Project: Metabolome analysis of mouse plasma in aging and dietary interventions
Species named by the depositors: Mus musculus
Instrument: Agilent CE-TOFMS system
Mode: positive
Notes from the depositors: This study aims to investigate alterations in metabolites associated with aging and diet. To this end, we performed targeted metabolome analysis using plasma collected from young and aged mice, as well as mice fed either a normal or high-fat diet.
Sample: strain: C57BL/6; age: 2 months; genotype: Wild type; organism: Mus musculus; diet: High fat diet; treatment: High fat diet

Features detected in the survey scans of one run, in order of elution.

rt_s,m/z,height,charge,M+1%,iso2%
1107,66.253,8.0e3,-,-,-
1107,385.291,2.5e3,-,-,-
1108,425.220,6.6e3,-,-,-
1108,116.997,5.4e3,-,-,-
1108,66.606,4.5e3,-,-,-
1108,64.017,3.0e3,-,-,-
1109,165.059,7.4e3,-,-,-
1109,135.024,3.6e3,-,-,-
1109,182.038,2.7e3,-,-,-
1110,165.008,2.8e3,-,-,-
1111,377.323,3.0e3,1,33,-
1111,64.019,2.8e3,-,-,-
1111,161.054,3.0e3,-,-,-
1113,182.033,3.1e3,-,-,-
1113,83.150,2.6e3,-,-,-
1113,101.013,2.2e3,-,-,-
1115,116.986,4.9e3,-,-,-
1115,87.080,2.8e3,-,-,-
1116,66.521,4.9e3,-,-,-
1117,425.213,6.5e3,-,-,-
1117,267.229,2.4e3,-,-,-
1117,83.149,2.4e3,-,-,-
1118,147.041,5.5e3,-,-,-
1119,66.832,3.8e3,-,-,-
1120,153.035,6.6e3,-,-,-
1121,197.229,2.5e3,-,-,-
1123,147.046,5.1e3,-,-,-
1124,64.942,2.3e3,-,-,-
1125,107.069,4.3e3,-,-,-
1125,64.961,2.6e3,-,-,-
1125,116.996,5.2e3,-,-,-
1125,84.961,3.1e3,-,-,-
1126,153.035,7.3e3,-,-,-
1126,101.009,2.4e3,-,-,-
1126,164.985,2.4e3,-,-,-
1127,66.230,8.0e3,-,-,-
1127,87.077,2.3e3,-,-,-
1127,66.352,6.2e3,-,-,-
1127,162.991,3.9e3,-,-,-
1127,83.149,2.5e3,-,-,-
